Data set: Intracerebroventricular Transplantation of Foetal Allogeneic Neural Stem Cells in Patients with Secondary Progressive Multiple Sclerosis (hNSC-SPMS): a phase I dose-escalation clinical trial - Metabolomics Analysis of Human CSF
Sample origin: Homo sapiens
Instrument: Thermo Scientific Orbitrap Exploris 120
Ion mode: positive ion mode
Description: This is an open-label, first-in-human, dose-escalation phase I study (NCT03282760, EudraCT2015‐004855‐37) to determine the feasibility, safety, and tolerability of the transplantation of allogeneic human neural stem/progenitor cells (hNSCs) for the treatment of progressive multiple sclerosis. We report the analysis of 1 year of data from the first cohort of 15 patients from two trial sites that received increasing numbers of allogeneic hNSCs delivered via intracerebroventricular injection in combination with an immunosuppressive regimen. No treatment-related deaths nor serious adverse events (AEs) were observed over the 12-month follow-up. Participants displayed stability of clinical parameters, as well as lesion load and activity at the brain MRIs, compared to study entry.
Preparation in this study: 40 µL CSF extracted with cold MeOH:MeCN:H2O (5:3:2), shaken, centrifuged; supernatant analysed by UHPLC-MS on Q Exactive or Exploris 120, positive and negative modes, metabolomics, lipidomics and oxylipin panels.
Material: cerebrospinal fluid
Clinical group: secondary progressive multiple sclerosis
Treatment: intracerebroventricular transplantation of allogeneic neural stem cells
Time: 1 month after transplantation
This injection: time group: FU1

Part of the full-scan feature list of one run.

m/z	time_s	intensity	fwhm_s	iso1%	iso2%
119.0294	285	1.0e5	3	-	-
109.5155	285	5.5e4	24	-	-
88.0232	286	5.3e4	11	-	-
119.0293	287	9.4e4	2	-	-
101.0600	287	7.1e4	2	-	-
113.0295	287	5.7e4	10	-	-
90.5071	287	4.2e5	4	-	-
98.0159	287	7.0e4	4	-	-
296.5380	287	6.9e4	8	-	-
103.5092	287	5.2e4	5	-	-
87.5056	288	5.6e4	2	-	-
112.5197	288	6.7e4	4	-	-
101.0115	289	5.5e4	3	-	-
87.5054	289	5.8e4	3	-	-
98.0162	290	7.4e4	2	-	-
101.0599	290	6.0e4	2	-	-
90.5071	291	3.6e5	2	-	-
119.0295	292	1.0e5	7	-	-
503.1079	292	5.0e4	9	-	-
98.0161	293	8.0e4	2	-	-
101.0113	293	6.0e4	4	-	-
113.0294	293	6.0e4	2	-	-
119.0294	296	9.5e4	2	-	-
99.5144	296	7.2e4	5	-	-
98.0162	296	6.8e4	4	-	-
84.0810	297	6.6e4	2	-	-
90.5071	297	3.7e5	6	-	-
119.0294	298	1.1e5	2	-	-
